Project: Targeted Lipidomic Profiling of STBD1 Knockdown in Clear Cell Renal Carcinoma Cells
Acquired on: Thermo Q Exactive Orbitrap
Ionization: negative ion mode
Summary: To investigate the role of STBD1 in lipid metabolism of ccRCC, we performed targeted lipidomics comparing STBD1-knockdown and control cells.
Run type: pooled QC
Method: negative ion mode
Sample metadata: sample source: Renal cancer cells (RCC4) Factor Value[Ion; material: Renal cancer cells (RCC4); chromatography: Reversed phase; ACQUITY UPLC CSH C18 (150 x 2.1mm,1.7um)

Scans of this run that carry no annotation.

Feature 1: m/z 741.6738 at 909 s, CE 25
{"peakList": [[352.5826,811],[330.1217,834],[139.9365,779],[133.8136,697],[124.5313,728],[97.4803,999],[96.4635,672],[88.0571,682]]}

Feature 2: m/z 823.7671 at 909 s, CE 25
{"peakList": [[560.2532,946],[471.7986,999],[408.8613,844],[300.8160,773],[272.8551,792],[164.2088,802]]}

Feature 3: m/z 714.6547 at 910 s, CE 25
{"peakList": [[600.5198,508],[526.5145,454],[422.0936,449],[306.9192,939],[274.8398,453],[238.9325,999],[102.9550,813]]}

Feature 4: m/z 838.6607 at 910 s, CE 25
{"peakList": [[770.5685,157],[516.0329,147],[374.0832,151],[164.1732,172],[158.9749,641],[115.9195,999],[100.9323,359]]}

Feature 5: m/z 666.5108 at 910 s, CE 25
{"peakList": [[666.5043,308],[395.2229,322],[377.2088,504],[373.1430,271],[288.2935,375],[268.9563,195],[241.2171,999],[178.1193,210],[152.9951,606],[142.9297,207]]}

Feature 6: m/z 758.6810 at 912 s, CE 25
{"peakList": [[436.1997,248],[315.2979,303],[229.9828,416],[161.1739,234],[131.1594,237],[78.9168,999]]}

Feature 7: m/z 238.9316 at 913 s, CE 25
{"peakList": [[230.1212,53],[195.1386,105],[195.1225,44],[184.2106,55],[112.9843,128],[102.9555,999],[78.0080,47]]}

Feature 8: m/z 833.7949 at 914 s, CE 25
{"peakList": [[797.7687,497],[734.7635,599],[270.0343,488],[259.8315,474],[78.9170,999]]}

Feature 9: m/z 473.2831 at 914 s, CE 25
{"peakList": [[473.2842,999],[404.2165,78],[212.2060,65],[157.0989,78],[141.0251,75],[128.1371,71],[120.1215,76]]}

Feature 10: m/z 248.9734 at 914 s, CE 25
{"peakList": [[248.9732,999],[112.9843,20]]}

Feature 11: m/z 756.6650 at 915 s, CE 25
{"peakList": [[720.6931,998],[454.3089,891],[410.8905,999],[163.1241,903],[162.1695,849],[149.0612,747]]}

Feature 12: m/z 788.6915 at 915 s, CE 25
{"peakList": [[788.6894,358],[752.7121,999],[671.0406,297],[533.2138,277],[381.8086,320],[270.9406,236],[206.8973,275],[99.1308,279]]}

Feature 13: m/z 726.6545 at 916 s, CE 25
{"peakList": [[606.6716,999],[345.9443,947],[316.3306,787],[127.9287,837]]}

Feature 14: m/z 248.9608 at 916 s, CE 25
{"peakList": [[112.9844,999]]}

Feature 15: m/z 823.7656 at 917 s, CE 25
{"peakList": [[327.7287,683],[247.4434,751],[146.3604,694],[144.6339,685],[97.4771,999],[91.0487,631]]}

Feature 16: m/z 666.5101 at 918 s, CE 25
{"peakList": [[480.6698,150],[417.6906,159],[377.2086,430],[320.2029,150],[288.2926,401],[272.3050,148],[256.1121,170],[241.2174,999],[152.9948,394],[130.9070,163]]}

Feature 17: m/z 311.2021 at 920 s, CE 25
{"peakList": [[311.1994,999],[196.7718,32],[187.2262,34],[174.9553,484],[153.1565,33],[149.0968,154],[136.8923,33]]}

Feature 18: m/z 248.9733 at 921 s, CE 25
{"peakList": [[248.9731,999],[112.9843,24]]}

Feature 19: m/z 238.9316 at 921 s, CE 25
{"peakList": [[195.1386,145],[177.1453,52],[112.9834,57],[102.9555,999]]}

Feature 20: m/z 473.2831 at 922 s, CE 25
{"peakList": [[473.2823,999],[207.5339,62],[113.5055,60],[108.7541,55],[108.4372,55],[97.4826,116],[97.4767,189],[84.9503,61]]}

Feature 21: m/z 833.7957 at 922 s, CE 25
{"peakList": [[633.7051,356],[614.2785,361],[611.7983,378],[603.9134,330],[575.5273,644],[575.4383,999],[570.6588,373],[86.9492,348],[85.9451,337]]}

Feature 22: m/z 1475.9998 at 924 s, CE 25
{"peakList": [[1214.1819,310],[301.4647,258],[167.6558,262],[131.6297,244],[123.0461,236],[97.4765,999]]}

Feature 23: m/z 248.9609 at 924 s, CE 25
{"peakList": [[112.9843,999]]}

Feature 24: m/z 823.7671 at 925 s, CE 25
{"peakList": [[629.3726,791],[229.8641,999],[153.0241,641],[152.8555,751],[80.9792,596]]}

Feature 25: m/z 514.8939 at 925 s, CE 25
{"peakList": [[479.2510,298],[469.1946,266],[403.3664,261],[242.9438,688],[174.9553,999],[114.0665,209]]}

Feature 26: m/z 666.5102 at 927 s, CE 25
{"peakList": [[666.5154,245],[395.2223,192],[377.2102,380],[309.1443,175],[288.2929,401],[241.2167,999],[220.9311,184],[165.7992,191],[152.9949,322],[78.9572,284]]}

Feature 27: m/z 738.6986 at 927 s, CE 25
{"peakList": [[575.4744,999],[575.3948,323],[524.9717,329],[379.8586,302],[251.9719,295],[77.0478,369]]}

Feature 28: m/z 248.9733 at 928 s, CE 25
{"peakList": [[248.9732,999],[112.9843,22]]}

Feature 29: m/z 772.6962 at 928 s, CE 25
{"peakList": [[634.6408,220],[491.4879,277],[295.6157,192],[256.2855,198],[199.3182,201],[181.3190,187],[97.4769,999],[90.4692,190]]}

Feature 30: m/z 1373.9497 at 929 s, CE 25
{"peakList": [[1373.9412,472],[1097.2882,420],[575.4797,971],[575.3869,680],[389.2104,587],[281.2480,984],[253.2179,833],[227.2009,862],[152.9947,999],[78.9571,673]]}

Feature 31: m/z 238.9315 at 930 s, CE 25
{"peakList": [[223.0284,105],[195.1739,63],[195.1385,185],[112.9841,134],[102.9556,999]]}

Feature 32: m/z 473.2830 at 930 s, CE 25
{"peakList": [[473.2825,999],[251.3325,75],[153.4503,62],[130.5056,56],[108.8407,61],[97.4811,177]]}

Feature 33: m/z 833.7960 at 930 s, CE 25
{"peakList": [[575.4434,999],[397.0332,249],[183.9363,275],[135.5611,264],[97.4797,408]]}

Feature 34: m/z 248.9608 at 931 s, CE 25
{"peakList": [[112.9843,999]]}

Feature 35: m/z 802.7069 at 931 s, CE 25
{"peakList": [[766.7266,999],[484.9234,322],[355.0008,300],[301.1485,287]]}

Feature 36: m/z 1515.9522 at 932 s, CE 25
{"peakList": [[1291.6355,185],[1117.2526,199],[567.2103,125],[541.0565,208],[356.9770,147],[229.9375,224],[226.5899,121],[224.1105,127],[97.4830,219],[97.4763,999]]}

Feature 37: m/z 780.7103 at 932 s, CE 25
{"peakList": [[757.2961,274],[734.6995,630],[575.4295,999],[451.2769,267],[234.2951,270]]}

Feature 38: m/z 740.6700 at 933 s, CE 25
{"peakList": [[734.4219,815],[602.2000,968],[549.2211,999],[79.0448,710]]}

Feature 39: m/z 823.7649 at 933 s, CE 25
{"peakList": [[768.3409,322],[308.9195,267],[260.0455,289],[114.5859,259],[97.4805,999],[88.2137,267]]}

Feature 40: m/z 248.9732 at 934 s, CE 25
{"peakList": [[248.9731,999],[112.9843,18]]}

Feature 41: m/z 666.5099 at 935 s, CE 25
{"peakList": [[666.5125,532],[575.6707,252],[536.4766,250],[395.4707,247],[377.2107,824],[288.2944,327],[241.2173,999],[211.8162,255],[184.1317,255],[152.9951,590]]}

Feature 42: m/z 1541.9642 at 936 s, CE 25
{"peakList": [[774.2557,683],[742.9589,646],[500.4907,679],[493.4196,704],[386.4700,618],[313.7347,641],[307.3860,635],[101.5866,585],[97.4807,999],[97.4756,660]]}

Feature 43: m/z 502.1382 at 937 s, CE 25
{"peakList": [[456.1318,999],[409.4970,273],[308.0141,261],[220.8532,459],[121.9554,246]]}

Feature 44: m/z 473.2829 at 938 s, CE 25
{"peakList": [[473.2828,999],[307.9668,48],[233.2200,45],[94.9781,62]]}

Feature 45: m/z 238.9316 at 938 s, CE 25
{"peakList": [[195.1748,56],[195.1376,139],[175.0465,61],[112.9842,102],[102.9555,999]]}

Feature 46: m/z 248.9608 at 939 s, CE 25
{"peakList": [[112.9844,999]]}

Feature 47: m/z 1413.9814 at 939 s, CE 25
{"peakList": [[671.4623,224],[403.2268,309],[389.2085,240],[281.2487,999],[267.2331,386],[253.2178,413],[229.9118,363],[152.9949,818],[78.9571,320],[76.1086,180]]}

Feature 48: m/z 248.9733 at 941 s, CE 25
{"peakList": [[248.9731,999],[112.9843,20]]}

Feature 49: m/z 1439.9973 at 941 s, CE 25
{"peakList": [[697.4778,308],[685.4833,238],[417.2400,385],[415.2255,501],[403.2273,299],[281.2477,999],[279.2336,819],[267.2327,867],[152.9951,664],[78.9570,446]]}

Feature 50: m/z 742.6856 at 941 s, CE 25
{"peakList": [[532.7038,965],[463.2307,899],[456.6539,794],[389.4031,999],[176.2252,914],[90.0072,859]]}

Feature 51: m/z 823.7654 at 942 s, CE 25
{"peakList": [[777.7545,561],[667.6089,334],[575.4369,999],[447.7762,311],[432.2125,332]]}

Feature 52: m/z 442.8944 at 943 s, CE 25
{"peakList": [[238.9309,229],[151.9085,146],[112.9841,187],[102.9556,999]]}

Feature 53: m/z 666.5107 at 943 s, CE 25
{"peakList": [[666.5042,311],[377.2093,433],[367.2360,175],[288.2922,394],[241.2163,999],[152.9952,685],[78.9568,234]]}

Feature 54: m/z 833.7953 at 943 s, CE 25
{"peakList": [[466.2408,613],[436.9766,648],[365.4452,711],[349.7497,828],[302.9863,668],[183.2301,659],[80.9149,999],[75.9469,739]]}

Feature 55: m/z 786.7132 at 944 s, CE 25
{"peakList": [[785.1369,843],[728.7534,944],[316.3417,761],[266.1457,749],[252.0922,842],[241.1886,918],[222.2779,999],[206.2285,781],[174.9548,788],[131.9817,811]]}

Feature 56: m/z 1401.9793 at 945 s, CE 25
{"peakList": [[673.4793,210],[671.4688,229],[417.2421,255],[391.2244,220],[281.2487,999],[255.2324,445],[253.2169,431],[227.2022,243],[152.9948,580],[78.9569,261]]}

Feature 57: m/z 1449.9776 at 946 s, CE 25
{"peakList": [[1449.9684,373],[1196.8563,188],[857.4663,390],[829.4376,255],[417.2401,268],[281.2484,999],[279.2650,165],[279.2308,166],[253.2168,379],[152.9947,289]]}

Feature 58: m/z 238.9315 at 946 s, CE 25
{"peakList": [[195.1389,165],[112.9840,85],[102.9555,999],[85.0983,61]]}

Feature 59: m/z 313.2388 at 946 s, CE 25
{"peakList": [[313.2405,910],[298.1584,296],[265.1601,268],[189.8477,260],[98.9575,252],[75.0066,999]]}

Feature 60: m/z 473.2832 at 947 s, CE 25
{"peakList": [[473.2820,999],[397.4539,50],[95.0858,45],[79.0115,54]]}
